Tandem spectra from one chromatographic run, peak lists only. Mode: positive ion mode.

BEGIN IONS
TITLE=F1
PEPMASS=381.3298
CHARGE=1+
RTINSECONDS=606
79.8799 1
95.0161 1
113.0164 1
129.0479 15
131.0271 2
145.0429 19
147.0216 1
340.1147 1
347.2880 3
363.3198 7
365.2997 4
381.3300 100
END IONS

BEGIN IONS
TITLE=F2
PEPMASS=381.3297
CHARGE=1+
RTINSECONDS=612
95.0160 1
101.0496 1
113.0166 1
129.0480 14
131.0270 3
145.0429 22
147.0213 1
216.0318 1
345.2717 1
347.2875 2
363.3191 8
365.2996 4
381.3300 100
END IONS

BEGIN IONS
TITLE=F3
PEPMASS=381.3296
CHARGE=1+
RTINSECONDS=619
95.0161 1
109.1012 1
113.0163 1
129.0478 13
131.0272 3
145.0428 19
345.2727 1
347.2873 2
363.3194 7
365.2975 3
381.3298 100
END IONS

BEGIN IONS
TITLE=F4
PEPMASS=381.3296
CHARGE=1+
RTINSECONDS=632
93.0697 1
107.0855 1
109.1010 1
113.0165 1
129.0479 12
131.0274 2
145.0429 18
147.0220 2
147.1170 1
347.2885 3
363.3199 6
365.2981 3
381.3298 100
END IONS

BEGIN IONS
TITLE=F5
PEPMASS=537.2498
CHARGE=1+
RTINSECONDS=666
281.2949 8
282.2790 28
299.3055 6
409.2390 4
421.2018 2
436.2260 1
437.2318 3
447.2565 2
449.1947 3
464.2201 1
481.2610 3
491.2447 2
493.2631 1
508.2096 1
509.2549 13
519.2391 2
537.2501 100
END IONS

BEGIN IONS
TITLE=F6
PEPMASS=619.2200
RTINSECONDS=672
443.2225 9
457.2029 8
471.2178 13
472.2263 57
473.1951 5
486.2060 4
487.2132 14
488.2214 16
497.1965 20
498.2054 14
499.2143 4
515.2067 8
532.2111 54
547.2369 3
557.2220 3
559.1985 9
575.2277 5
619.2200 100
END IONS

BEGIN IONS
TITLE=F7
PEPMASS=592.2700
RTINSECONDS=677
433.2385 2
459.2188 40
459.2825 2
460.2250 12
461.2346 5
473.2367 1
491.2434 4
492.2519 4
504.2498 2
505.2250 2
517.2255 1
519.2360 8
520.2454 2
532.2455 5
533.2556 34
560.2437 2
577.2455 4
592.2682 100
END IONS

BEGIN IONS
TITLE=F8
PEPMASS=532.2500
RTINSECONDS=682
459.2585 5
461.1935 14
473.2347 2
475.2112 16
476.2198 42
485.1940 7
486.2392 3
487.2497 12
489.2304 7
499.2130 43
503.2440 3
504.2521 20
513.2245 4
514.2368 90
515.2444 12
517.2248 3
532.2468 100
END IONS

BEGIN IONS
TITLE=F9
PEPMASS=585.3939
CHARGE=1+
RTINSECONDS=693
417.2060 5
473.2689 80
529.3317 65
585.3943 100
END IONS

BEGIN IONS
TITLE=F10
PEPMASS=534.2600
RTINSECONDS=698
433.2393 11
434.2429 2
447.2151 7
461.2336 22
462.2754 2
475.2466 1
491.2433 1
504.2467 1
506.2642 4
516.2496 1
519.2395 4
534.2603 100
END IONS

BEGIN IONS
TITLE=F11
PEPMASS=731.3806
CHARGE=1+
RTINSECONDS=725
435.2559 6
447.2182 7
461.2354 8
462.2401 3
506.2298 2
507.2756 11
534.2629 17
535.2711 100
669.3812 20
687.3920 55
731.3809 40
END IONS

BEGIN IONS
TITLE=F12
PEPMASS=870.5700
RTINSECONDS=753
457.3271 89
458.3303 97
459.2175 56
460.2255 28
461.2335 9
491.2419 8
492.2529 15
503.2522 3
516.2473 3
519.2408 50
520.2448 21
531.2404 56
532.2447 8
533.2548 53
548.2786 19
591.2589 30
592.2674 45
870.5666 100
END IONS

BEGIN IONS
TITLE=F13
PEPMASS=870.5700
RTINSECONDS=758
459.2179 70
460.2260 36
461.2357 12
492.2494 20
503.2440 12
505.2255 9
516.2567 4
517.2248 4
519.2396 67
520.2487 23
531.2396 76
532.2510 10
533.2551 63
548.2775 13
560.2452 9
591.2625 35
592.2687 61
870.5681 100
END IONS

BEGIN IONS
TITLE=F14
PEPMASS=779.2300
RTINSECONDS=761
91.0574 100
167.0559 28
184.0738 30
223.0638 23
285.0091 28
286.0096 26
299.0595 54
300.0598 52
301.0587 38
302.0610 23
355.0707 36
356.0723 29
357.0668 39
358.0689 27
359.0298 29
360.0300 28
361.0279 34
362.0277 24
END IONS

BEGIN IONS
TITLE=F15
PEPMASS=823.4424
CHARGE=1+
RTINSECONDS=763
109.0646 12
118.0033 3
142.9705 3
157.8727 2
234.9421 3
290.2427 3
435.2543 12
506.2306 3
507.2758 6
517.2590 4
535.2715 100
535.3523 4
542.1940 3
743.8276 3
813.0164 4
813.8159 3
823.4442 92
END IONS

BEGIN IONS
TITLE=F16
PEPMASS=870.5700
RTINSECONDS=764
459.2180 66
460.2264 25
461.2326 7
492.2509 15
505.2198 8
516.2509 6
519.2394 50
520.2484 16
531.2396 61
532.2480 6
533.2548 44
548.2776 12
560.2428 7
577.2473 6
591.2609 23
592.2678 48
838.5342 5
870.5656 100
END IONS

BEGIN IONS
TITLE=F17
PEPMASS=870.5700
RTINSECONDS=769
459.2180 72
460.2254 34
461.2322 8
491.2439 6
492.2534 17
503.2439 7
505.2212 8
519.2392 67
520.2466 21
531.2391 60
532.2464 8
533.2549 50
548.2778 14
560.2419 7
577.2465 7
591.2612 31
592.2689 56
870.5665 100
END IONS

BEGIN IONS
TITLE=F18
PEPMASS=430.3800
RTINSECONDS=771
90.9767 34
136.0885 6
137.0960 3
149.0960 3
158.9643 23
163.1114 4
164.0834 40
164.1152 2
165.0912 100
166.0942 8
177.0910 3
191.1065 2
205.1227 13
226.9518 24
430.3806 87
END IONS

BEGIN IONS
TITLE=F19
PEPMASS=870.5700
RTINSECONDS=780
146.9819 5
226.9512 3
459.2181 60
460.2256 25
461.2339 10
492.2520 16
503.2443 7
505.2256 6
519.2386 54
520.2478 18
531.2398 53
532.2488 7
533.2548 49
548.2764 12
560.2447 8
591.2604 26
592.2682 46
870.5660 100
END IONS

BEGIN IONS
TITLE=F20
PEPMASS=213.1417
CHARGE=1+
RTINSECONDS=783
88.0759 1
95.0157 1
113.0166 1
129.0479 23
131.0271 6
145.0428 34
147.0219 4
179.0999 7
195.1313 18
197.1105 10
213.1418 100
END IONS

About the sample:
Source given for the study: environmental samples
Mass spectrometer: Q Exactive
Sample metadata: material: seawater dissolved organic matter; method: C18 reverse phase, positive ESI, Q Exactive; extract: PPL solid-phase extraction, methanol elution
Project: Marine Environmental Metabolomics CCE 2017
